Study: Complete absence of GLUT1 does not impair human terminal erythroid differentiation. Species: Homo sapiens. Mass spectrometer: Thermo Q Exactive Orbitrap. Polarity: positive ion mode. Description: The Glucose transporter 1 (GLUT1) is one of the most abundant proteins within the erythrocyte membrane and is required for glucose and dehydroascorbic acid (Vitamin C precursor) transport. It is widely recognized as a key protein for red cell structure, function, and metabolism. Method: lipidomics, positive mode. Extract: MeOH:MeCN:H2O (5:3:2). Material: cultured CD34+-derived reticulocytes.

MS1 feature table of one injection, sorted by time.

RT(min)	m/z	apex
4.77	277.2848	3.9e4
4.77	343.2953	3.6e4
4.77	326.3779	3.3e4
4.79	183.0100	2.0e5
4.79	160.0167	1.9e5
4.79	181.0283	1.6e5
4.79	236.0724	1.5e5
4.79	279.1480	1.5e5
4.79	200.0957	1.4e5
4.79	206.9920	1.4e5
4.79	221.2223	1.3e5
4.79	158.9724	1.3e5
4.79	217.1112	1.3e5
4.79	159.0328	1.2e5
4.79	226.0227	1.2e5
4.79	219.1268	1.2e5
4.79	263.1600	1.1e5
4.79	260.1538	9.9e4
4.79	255.1033	8.5e4
4.79	208.9908	8.4e4
4.79	217.0117	8.2e4
4.79	211.0123	8.0e4
4.79	216.9812	8.0e4
4.79	179.0477	7.8e4
4.79	175.0642	7.3e4
4.79	263.0914	6.6e4
4.79	279.1838	6.2e4
4.79	241.0860	6.0e4
4.79	368.4251	6.0e4
4.79	236.0121	5.7e4
4.79	172.9757	5.7e4
4.79	198.0802	5.6e4
4.79	215.9834	5.5e4
4.79	177.0435	5.2e4
4.79	175.9546	5.0e4
4.79	236.0425	4.4e4
4.79	176.9831	4.1e4
4.81	175.0012	1.8e5
4.81	216.0278	1.6e5
4.81	180.0453	1.5e5
4.81	216.0530	1.5e5
4.81	182.0221	1.4e5
4.81	202.9941	1.2e5
4.81	160.0065	1.1e5
4.81	193.1912	1.0e5
4.81	142.9912	9.3e4
4.81	143.9809	8.5e4
4.81	175.9853	7.5e4
4.81	159.9700	7.2e4
4.81	237.0631	7.0e4
4.81	176.9967	6.9e4
4.81	186.0795	6.5e4
4.81	127.1231	6.3e4
4.81	380.1829	6.2e4
4.81	398.1936	4.8e4
4.81	129.1024	4.5e4
4.81	185.0808	4.0e4
4.81	132.1435	2.2e4
4.83	215.2231	2.0e5
4.83	431.3873	1.9e5
4.83	202.2277	8.5e4
4.83	280.9541	8.2e4
4.83	239.9776	7.6e4
4.83	257.2335	5.7e4
4.85	231.2179	1.2e5
4.85	782.5686	4.6e4
4.85	362.9571	3.0e4
4.87	205.0650	5.0e4
4.87	226.9879	4.4e4
4.87	447.2703	2.2e4
4.87	435.2702	1.9e4
4.87	345.2019	1.6e4
